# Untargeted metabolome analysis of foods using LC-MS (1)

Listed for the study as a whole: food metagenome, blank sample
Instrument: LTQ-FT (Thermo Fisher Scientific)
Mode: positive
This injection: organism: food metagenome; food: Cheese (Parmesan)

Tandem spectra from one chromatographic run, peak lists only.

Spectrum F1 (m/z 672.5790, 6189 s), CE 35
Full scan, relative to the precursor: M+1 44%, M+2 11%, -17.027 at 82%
273.2452 : 42 | 355.4034 : 14 | 383.4207 : 22 | 398.4402 : 32 | 417.3686 : 24 | 431.3531 : 27 | 445.4122 : 33 | 459.1768 : 18 | 473.9133 : 13 | 515.4440 : 13 | 533.4491 : 21 | 557.4111 : 100 | 558.5212 : 13 | 566.5645 : 29 | 567.5942 : 68 | 568.8907 : 22 | 584.7600 : 24 | 585.5318 : 34 | 629.5551 : 13 | 638.1536 : 45 | 655.0430 : 51 | 656.2459 : 71

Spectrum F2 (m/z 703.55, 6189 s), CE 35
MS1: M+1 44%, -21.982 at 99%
293.3226 : 13 | 294.2701 : 11 | 319.2167 : 13 | 320.2421 : 16 | 321.3311 : 14 | 419.4131 : 20 | 420.4727 : 22 | 421.4786 : 21 | 431.4349 : 9 | 473.5633 : 11 | 474.4481 : 17 | 475.5008 : 19 | 503.5414 : 8 | 531.6027 : 15 | 559.5926 : 12 | 585.5632 : 6 | 586.5618 : 20 | 587.6373 : 38 | 613.7320 : 13 | 614.5775 : 63 | 615.5776 : 100 | 685.5643 : 5

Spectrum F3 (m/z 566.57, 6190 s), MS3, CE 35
205.6085 : 9 | 208.3917 : 24 | 211.0319 : 28 | 217.2179 : 15 | 218.2422 : 45 | 253.2430 : 100 | 254.3132 : 13 | 271.1968 : 23

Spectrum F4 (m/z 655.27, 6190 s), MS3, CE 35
205.4855 : 21 | 221.1519 : 19 | 225.2173 : 30 | 255.1492 : 100 | 269.3875 : 38 | 314.4417 : 23 | 373.1665 : 12 | 375.5085 : 24 | 486.6414 : 27 | 504.6867 : 17 | 551.4711 : 91 | 593.6011 : 79 | 611.0900 : 39

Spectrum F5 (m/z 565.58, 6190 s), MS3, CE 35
148.6721 : 3 | 161.1671 : 3 | 169.0591 : 2 | 177.1315 : 8 | 179.1446 : 3 | 181.2700 : 6 | 191.0060 : 6 | 217.1996 : 38 | 225.0476 : 5 | 235.0711 : 29 | 239.3437 : 5 | 249.2861 : 5 | 253.1944 : 100 | 257.3687 : 3 | 263.2805 : 5 | 271.1216 : 10 | 281.2358 : 20 | 313.3403 : 9 | 435.5325 : 6 | 453.7131 : 15 | 547.3097 : 3

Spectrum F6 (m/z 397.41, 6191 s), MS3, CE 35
119.1634 : 4 | 125.2752 : 4 | 141.0139 : 4 | 147.1531 : 2 | 165.0432 : 2 | 176.9421 : 3 | 178.9753 : 4 | 188.9111 : 5 | 193.1832 : 4 | 207.5649 : 3 | 217.1992 : 15 | 235.0916 : 12 | 252.0794 : 3 | 253.2196 : 100 | 262.9440 : 3 | 271.0215 : 17 | 281.3098 : 2 | 299.2879 : 2

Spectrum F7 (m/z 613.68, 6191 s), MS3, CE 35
291.3834 : 7 | 293.3617 : 32 | 333.3057 : 100 | 345.2999 : 5 | 359.4343 : 9 | 488.6740 : 4

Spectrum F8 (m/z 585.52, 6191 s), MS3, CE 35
205.1962 : 11 | 293.3735 : 15 | 301.4598 : 23 | 319.3120 : 100 | 359.1419 : 20 | 541.7946 : 10

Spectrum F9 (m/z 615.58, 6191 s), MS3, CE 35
176.1161 : 48 | 263.9905 : 9 | 275.2200 : 33 | 293.4652 : 50 | 294.9547 : 16 | 321.0510 : 16 | 331.2905 : 37 | 361.4679 : 14 | 543.6602 : 29 | 559.4324 : 100

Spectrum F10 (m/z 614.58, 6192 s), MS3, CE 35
293.4551 : 91 | 294.3212 : 25 | 333.2641 : 100 | 348.3606 : 15 | 386.9031 : 32 | 453.2252 : 22 | 502.5744 : 24 | 559.7187 : 28

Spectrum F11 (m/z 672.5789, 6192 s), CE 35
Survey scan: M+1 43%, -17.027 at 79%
225.0863 : 4 | 355.3685 : 8 | 383.3475 : 6 | 385.2938 : 18 | 388.8022 : 6 | 397.4263 : 20 | 398.3845 : 23 | 399.4366 : 11 | 458.9875 : 9 | 495.3560 : 14 | 510.4979 : 4 | 539.6545 : 5 | 549.3809 : 8 | 551.3932 : 5 | 553.7060 : 10 | 565.9171 : 18 | 566.6818 : 43 | 567.5328 : 54 | 595.9659 : 5 | 623.3969 : 14 | 654.6077 : 40 | 655.4096 : 100

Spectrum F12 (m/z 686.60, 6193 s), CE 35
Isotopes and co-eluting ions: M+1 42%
355.2808 : 52 | 356.3784 : 3 | 381.2957 : 60 | 383.3678 : 94 | 384.3846 : 10 | 397.3902 : 11 | 398.3563 : 15 | 399.3742 : 6 | 409.4792 : 12 | 411.3752 : 10 | 439.5144 : 4 | 494.5352 : 2 | 521.4612 : 7 | 549.5422 : 100 | 565.4442 : 6 | 566.6252 : 30 | 567.5475 : 12 | 637.4111 : 60 | 654.1467 : 2 | 654.8702 : 7 | 655.5327 : 4 | 667.7068 : 2
